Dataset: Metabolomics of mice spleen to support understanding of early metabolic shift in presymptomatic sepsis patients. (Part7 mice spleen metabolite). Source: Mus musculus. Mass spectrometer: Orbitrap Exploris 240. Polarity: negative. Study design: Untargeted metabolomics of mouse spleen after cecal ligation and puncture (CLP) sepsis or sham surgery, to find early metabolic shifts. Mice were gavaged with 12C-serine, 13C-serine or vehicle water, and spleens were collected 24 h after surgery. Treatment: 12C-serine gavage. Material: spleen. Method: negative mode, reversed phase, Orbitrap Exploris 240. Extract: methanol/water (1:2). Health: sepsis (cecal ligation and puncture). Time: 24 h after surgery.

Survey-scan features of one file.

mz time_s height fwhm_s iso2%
358.067 319 1.2e5 3 -
331.109 319 1.2e5 3 -
321.985 319 1.1e5 3 -
304.028 319 1.1e5 3 -
428.050 319 8.2e4 3 -
383.052 319 7.7e4 3 -
348.038 319 7.5e4 3 -
349.120 319 7.4e4 3 -
373.040 319 6.9e4 3 -
315.167 319 6.9e4 4 -
377.978 319 5.4e4 3 -
700.347 320 4.9e5 3 -
341.013 320 4.1e5 3 66
315.065 320 3.7e5 3 -
305.036 320 3.3e5 3 -
314.057 320 1.9e5 3 -
460.995 320 1.5e5 3 -
329.134 320 1.5e5 3 -
317.065 320 1.3e5 3 -
365.135 320 1.2e5 3 -
216.137 320 1.2e5 3 -
307.033 320 1.0e5 3 -
356.068 320 9.8e4 3 -
368.032 320 9.2e4 3 -
364.019 320 8.3e4 3 -
171.150 320 7.1e4 3 -
472.996 320 6.7e4 3 -
450.967 320 5.4e4 2 -
213.088 320 2.6e5 3 -
308.102 320 1.0e5 3 -
597.211 320 9.8e4 3 -
386.118 320 9.1e4 3 -
395.205 320 6.7e4 5 -
332.147 320 6.6e4 6 -
427.991 320 6.4e4 3 -
295.094 321 4.7e5 3 -
357.214 321 3.8e5 3 -
389.168 321 2.3e5 3 -
277.083 321 2.0e5 3 -
469.949 321 1.9e5 3 -
613.136 321 1.7e5 3 -
397.061 321 1.7e5 3 -
649.113 321 1.5e5 3 -
433.973 321 1.4e5 3 -
774.447 321 1.3e5 2 -
346.162 321 1.2e5 3 -
290.118 321 1.1e5 3 -
470.938 321 1.1e5 3 -
381.155 321 1.1e5 3 -
387.189 321 9.1e4 3 -
459.171 321 8.2e4 3 -
382.993 321 7.7e4 3 -
471.208 321 7.1e4 2 -
302.136 321 6.6e4 4 -
134.048 321 5.4e4 5 -
406.123 322 4.3e5 3 -
444.002 322 3.1e5 3 -
488.999 322 2.7e5 3 -
468.942 322 2.0e5 3 -
478.970 322 1.9e5 3 35
460.045 322 1.2e5 3 -
471.946 322 1.2e5 3 -
589.932 322 1.2e5 3 -
485.005 322 1.1e5 3 -
412.064 322 1.1e5 3 -
131.035 322 1.0e5 3 -
316.152 322 1.0e5 3 -
382.026 322 7.4e4 3 -
418.992 322 6.9e4 3 -
528.953 322 5.3e4 3 -
521.248 322 4.7e5 3 -
538.238 322 3.9e5 3 -
437.053 322 3.3e5 3 -
532.264 322 2.2e5 3 -
403.097 322 2.2e5 3 -
427.024 322 1.9e5 3 -
513.216 322 1.9e5 2 -
392.055 322 1.8e5 3 -
780.401 322 1.6e5 3 -
578.270 322 1.2e5 3 -
416.996 322 1.2e5 3 -
387.225 322 9.4e4 3 -
391.047 322 8.8e4 3 -
394.056 322 7.1e4 3 -
371.266 322 7.0e4 3 -
330.167 322 6.8e4 3 -
277.120 322 6.3e4 3 -
418.003 322 5.6e4 3 -
89.024 323 3.2e5 11 -
301.131 323 2.5e5 3 -
302.066 323 2.0e5 3 -
563.747 323 9.3e4 3 -
304.063 323 6.9e4 3 -
329.085 323 6.0e4 3 -
440.263 323 5.8e4 3 -
312.095 324 3.7e5 3 -
136.910 324 2.8e5 15 -
364.199 324 2.2e5 3 -
493.219 324 1.3e5 2 -
411.012 324 1.2e5 3 -
400.983 324 1.1e5 3 -
571.235 324 1.1e5 2 -
390.954 324 9.0e4 3 -
336.859 324 2.6e5 15 -
180.900 324 2.3e5 9 -
126.881 324 2.2e5 9 -
239.903 324 2.0e5 9 -
170.871 324 1.9e5 9 -
128.878 324 1.5e5 9 -
177.957 324 1.5e5 26 -
172.868 324 1.3e5 10 -
183.848 324 1.2e5 9 -
515.247 324 1.1e5 3 -
326.830 324 9.8e4 5 -
138.907 324 8.3e4 11 -
248.887 324 7.9e4 8 -
182.897 324 7.7e4 9 -
123.902 324 7.0e4 5 -
197.890 324 6.8e4 8 -
258.916 324 6.3e4 9 -
92.920 324 6.2e4 14 -
193.877 324 6.0e4 9 -
223.902 324 5.4e4 5 -
215.869 325 4.1e5 4 -
125.873 325 3.7e5 4 -
221.947 325 2.9e5 26 -
217.866 325 2.5e5 4 -
137.899 325 2.1e5 5 -
229.874 325 2.1e5 8 -
127.870 325 2.0e5 5 -
819.428 325 1.7e5 3 -
219.845 325 1.6e5 5 -
197.902 325 1.5e5 4 -
211.918 325 1.4e5 5 -
180.973 325 1.4e5 10 -
221.843 325 1.1e5 7 -
205.840 325 1.1e5 4 -
207.837 325 9.5e4 4 -
307.856 325 9.5e4 17 -
257.914 325 9.0e4 9 -
231.871 325 8.3e4 8 -
238.858 325 7.9e4 8 -
681.862 325 7.6e4 3 -
167.928 325 7.2e4 5 -
192.993 325 6.7e4 10 -
149.887 325 6.0e4 8 -
389.984 326 4.5e5 3 71
400.013 326 4.0e5 3 -
470.238 326 1.7e5 3 -
402.010 326 1.2e5 3 -
170.833 326 7.3e4 7 -
244.076 326 5.6e4 3 -
168.836 326 5.3e4 7 -
410.042 326 3.4e5 3 -
226.120 326 3.1e5 3 -
581.269 326 2.6e5 3 -
343.235 326 2.0e5 3 -
932.460 326 1.5e5 3 -
221.093 326 1.4e5 3 -
294.123 326 1.3e5 3 -
365.044 326 1.1e5 3 -
459.930 326 9.3e4 3 57
372.139 326 9.3e4 3 -
391.235 326 8.2e4 3 -
379.112 326 8.1e4 3 -
189.858 326 7.5e4 9 -
355.015 326 7.3e4 3 -
304.152 326 6.8e4 3 -
479.988 326 6.6e4 3 -
359.958 326 6.6e4 3 -
233.097 327 1.8e5 3 -
696.297 327 1.3e5 3 -
357.961 327 1.0e5 3 -
459.171 327 9.1e4 3 -
818.465 327 7.9e4 3 -
321.985 327 7.0e4 3 -
366.063 327 5.9e4 3 -
408.174 327 5.9e4 4 -
408.095 327 5.6e4 3 -
410.937 327 5.6e4 3 -
316.188 328 3.9e5 4 -
286.071 328 3.8e5 3 -
489.268 328 3.0e5 3 -
479.239 328 2.9e5 3 -
374.959 328 2.8e5 3 61
443.263 328 2.8e5 3 -
450.149 328 2.2e5 3 -
364.088 328 2.0e5 3 -
718.380 328 1.5e5 3 -
381.155 328 1.4e5 3 -
506.258 328 1.3e5 3 -
288.068 328 1.2e5 3 -
274.141 328 1.2e5 3 -
481.079 328 1.0e5 3 -
297.058 328 9.1e4 3 -
461.022 328 7.5e4 3 -
471.050 328 7.3e4 3 -
436.082 328 6.3e4 3 -
557.256 328 6.1e4 3 -
412.933 328 5.5e4 3 -
245.114 328 3.8e5 3 -
379.023 328 2.5e5 3 26
378.016 328 2.1e5 3 -
403.963 328 1.4e5 3 -
367.987 328 1.3e5 3 -
258.146 328 1.2e5 3 -
357.214 328 9.3e4 3 -
405.961 328 8.0e4 3 -
347.086 328 7.0e4 3 -
430.181 328 6.9e4 3 -
368.994 328 6.8e4 3 -
478.949 328 6.1e4 3 -
160.842 329 4.6e5 27 -
162.839 329 4.4e5 9 -
359.183 329 2.5e5 3 -
164.836 329 1.5e5 27 -
187.861 329 1.1e5 26 -
185.845 329 9.3e4 9 -
400.170 330 2.2e5 3 -
346.162 330 5.3e4 5 -
416.252 330 1.8e5 3 -
272.125 330 1.6e5 3 -
475.983 330 1.3e5 3 -
307.016 330 1.2e5 3 -
363.050 330 9.5e4 4 -
273.055 330 9.3e4 3 -
706.906 330 8.5e4 3 -
265.083 330 7.6e4 4 -
776.359 330 7.2e4 3 -
490.174 331 3.7e5 3 -
640.253 331 3.5e5 3 -
308.024 331 3.0e5 4 -
528.268 331 2.2e5 4 -
459.210 331 2.2e5 2 -
503.101 331 1.8e5 3 -
297.995 331 1.7e5 3 -
352.100 331 1.1e5 3 -
435.147 331 1.0e5 3 -
443.162 331 9.9e4 3 -
310.020 331 9.5e4 3 -
359.055 331 9.1e4 3 -
360.177 331 7.5e4 3 -
511.134 331 7.1e4 3 -
467.124 331 6.6e4 3 -
394.162 331 6.6e4 3 -
398.087 331 5.7e4 3 -
187.109 331 5.4e4 6 -
414.212 332 4.7e5 3 -
371.109 332 4.3e5 3 -
125.036 332 2.1e5 4 -
242.080 332 1.4e5 3 -
447.177 332 9.2e4 3 -
331.115 332 9.1e4 4 -
299.992 332 9.0e4 3 -
171.116 332 8.9e4 3 -
638.364 332 8.8e4 3 -
455.214 332 8.7e4 5 -
357.214 332 8.6e4 3 -
154.089 332 8.3e4 3 -
110.976 332 7.9e4 5 -
302.080 332 7.4e4 3 -
341.008 332 7.4e4 3 -
424.021 332 7.3e4 3 -
199.007 332 6.5e4 8 -
266.083 332 5.6e4 3 -
365.948 332 4.2e5 4 -
357.052 332 3.5e5 3 -
536.085 332 3.0e5 3 -
367.945 332 2.8e5 4 -
267.080 332 2.1e5 4 -
572.062 332 1.9e5 3 -
329.057 332 1.9e5 3 -
162.982 332 1.6e5 7 -
399.083 332 1.6e5 4 -
463.983 332 1.1e5 3 -
405.073 332 1.0e5 4 -
300.066 332 9.8e4 4 -
486.939 332 9.7e4 3 -
203.082 332 9.0e4 7 -
512.123 332 7.4e4 3 -
151.051 332 7.2e4 3 -
331.053 332 6.6e4 3 -
288.157 332 5.8e4 4 -
384.010 333 1.2e5 3 -
388.173 333 8.3e4 3 -
180.034 333 7.5e4 6 -
321.067 333 6.0e4 3 -
369.942 333 5.5e4 3 -
482.123 333 3.1e5 2 -
371.266 333 2.5e5 3 -
495.050 333 1.7e5 2 -
472.289 333 1.0e5 3 -
332.183 333 9.7e4 4 -
459.074 333 7.7e4 2 -
401.216 333 7.5e4 3 -
868.999 333 7.0e4 3 -
328.152 333 6.6e4 3 -
301.152 333 6.5e4 4 -
723.308 333 6.4e4 4 -
392.128 333 5.4e4 3 -
419.047 334 4.3e5 3 -
147.045 334 3.7e5 3 -
351.005 334 3.7e5 3 -
375.225 334 3.1e5 3 -
365.196 334 2.8e5 3 -
601.197 334 2.1e5 3 -
329.220 334 2.1e5 3 -
274.141 334 2.0e5 3 -
497.064 334 1.9e5 3 -
213.124 334 1.9e5 18 -
318.010 334 1.7e5 3 -
431.076 334 1.6e5 3 -
318.167 334 1.5e5 3 -
188.941 334 1.4e5 4 -
232.059 334 1.2e5 3 -
229.937 334 9.8e4 4 -
157.931 334 9.7e4 4 -
846.495 334 9.0e4 3 -
294.029 334 9.0e4 3 -
143.952 334 8.8e4 4 -
575.006 334 8.2e4 3 -
253.968 334 8.1e4 3 -
280.041 334 6.9e4 4 -
421.927 334 6.6e4 3 -
308.007 334 6.6e4 4 -
175.942 334 6.5e4 3 -
374.049 334 6.3e4 3 -
189.940 334 5.9e4 4 -
297.939 334 5.6e4 3 -
721.274 334 5.4e4 3 -
365.160 334 5.4e4 5 -
713.223 335 4.9e5 3 -
384.078 335 4.6e5 3 -
289.945 335 3.7e5 3 -
265.004 335 3.5e5 4 -
467.933 335 2.9e5 4 -
426.072 335 2.3e5 3 -
418.039 335 2.3e5 3 -
810.339 335 2.1e5 3 -
291.941 335 2.1e5 3 25
302.172 335 2.1e5 3 -
388.199 335 1.4e5 3 -
496.055 335 1.4e5 3 -
661.134 335 1.4e5 3 -
245.097 335 1.1e5 3 -
377.989 335 8.6e4 5 -
472.078 335 8.5e4 3 -
322.979 335 8.0e4 3 -
367.960 335 7.5e4 4 -
485.187 335 6.3e4 2 -
315.167 335 6.2e4 4 -
371.193 335 5.3e4 3 -
501.080 335 4.5e5 3 35
676.188 335 4.5e5 3 -
361.105 335 3.4e5 3 -
244.130 335 2.7e5 3 -
302.136 335 2.4e5 3 -
542.061 335 2.0e5 3 -
584.121 335 1.8e5 3 -
337.008 335 1.6e5 3 -
347.037 335 1.3e5 3 -
315.100 335 1.2e5 3 -
359.194 335 1.2e5 3 -
388.040 335 1.1e5 3 -
371.241 335 9.4e4 3 -
455.933 335 8.3e4 5 -
312.951 335 8.2e4 4 -
254.976 335 8.2e4 4 -
473.187 335 5.9e4 3 -
553.293 336 3.0e5 3 -
371.977 336 2.4e5 3 -
298.965 336 1.4e5 4 -
390.039 336 9.9e4 3 -
372.985 336 9.8e4 3 -
355.000 336 9.2e4 4 -
600.373 336 9.2e4 2 -
586.119 336 7.2e4 3 -
306.999 336 7.0e4 5 -
390.152 336 7.0e4 4 -
466.242 336 6.8e4 3 -
471.294 336 6.5e4 5 -
363.081 336 6.3e4 3 -
300.963 336 5.8e4 3 -
288.937 336 5.5e4 5 -
544.293 337 2.8e5 3 -
322.154 337 2.3e5 3 -
373.973 337 1.4e5 3 -
349.173 337 1.2e5 3 -
415.231 337 7.7e4 3 -
339.089 337 6.1e4 3 -
452.192 337 5.4e4 3 -
258.146 337 4.9e5 3 -
155.874 337 2.0e5 15 -
137.899 337 1.7e5 5 -
809.381 337 1.4e5 3 -
465.121 337 7.3e4 3 -
205.840 337 6.0e4 4 -
346.047 338 4.5e5 3 -
336.018 338 3.1e5 3 -
316.152 338 1.9e5 4 -
